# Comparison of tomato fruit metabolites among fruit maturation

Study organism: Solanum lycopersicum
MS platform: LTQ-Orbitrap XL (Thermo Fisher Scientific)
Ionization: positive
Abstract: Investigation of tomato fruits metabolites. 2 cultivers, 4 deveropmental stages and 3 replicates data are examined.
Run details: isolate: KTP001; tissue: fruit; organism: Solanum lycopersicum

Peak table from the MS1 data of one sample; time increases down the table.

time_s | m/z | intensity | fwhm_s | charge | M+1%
1319 | 190.083 | 4.2e4 | 23 | - | -
1319 | 190.100 | 3.8e4 | 19 | - | -
1320 | 378.730 | 1.4e5 | 10 | 2 | 42
1320 | 486.716 | 9.8e4 | 15 | 2 | 74
1320 | 199.176 | 9.7e4 | 14 | - | -
1320 | 190.058 | 7.7e4 | 19 | - | -
1320 | 578.301 | 6.8e4 | 6 | - | -
1320 | 190.065 | 6.4e4 | 57 | - | -
1320 | 190.072 | 6.2e4 | 20 | - | -
1320 | 190.050 | 6.2e4 | 23 | - | -
1320 | 190.043 | 5.9e4 | 23 | - | -
1320 | 578.160 | 5.9e4 | 5 | - | -
1320 | 190.040 | 5.8e4 | 20 | - | -
1320 | 190.037 | 5.4e4 | 18 | - | -
1320 | 190.029 | 5.4e4 | 22 | - | -
1320 | 199.168 | 5.2e4 | 15 | - | -
1320 | 190.090 | 5.1e4 | 22 | - | -
1320 | 198.390 | 4.8e4 | 7 | - | -
1320 | 594.380 | 4.5e4 | 9 | - | -
1320 | 578.417 | 4.3e4 | 22 | - | -
1320 | 578.038 | 4.3e4 | 10 | - | -
1320 | 190.104 | 3.7e4 | 20 | - | -
1320 | 658.090 | 3.5e4 | 9 | - | -
1320 | 199.096 | 3.5e4 | 24 | - | -
1320 | 457.010 | 3.5e4 | 9 | - | -
1320 | 190.111 | 3.3e4 | 15 | - | -
1320 | 577.981 | 3.2e4 | 10 | - | -
1321 | 918.456 | 1.8e5 | 13 | 1 | 56
1321 | 470.747 | 1.7e5 | 18 | 1 | 17
1321 | 918.553 | 1.5e5 | 18 | 1 | 54
1321 | 578.343 | 6.0e4 | 14 | - | -
1321 | 918.651 | 5.8e4 | 14 | - | -
1321 | 237.187 | 5.6e4 | 56 | - | -
1321 | 923.520 | 5.3e4 | 15 | - | -
1321 | 578.358 | 5.0e4 | 19 | - | -
1321 | 578.328 | 4.3e4 | 8 | - | -
1321 | 102.391 | 3.9e4 | 13 | - | -
1321 | 626.279 | 3.7e4 | 9 | - | -
1322 | 578.129 | 6.0e4 | 13 | - | -
1322 | 578.240 | 6.0e4 | 13 | - | -
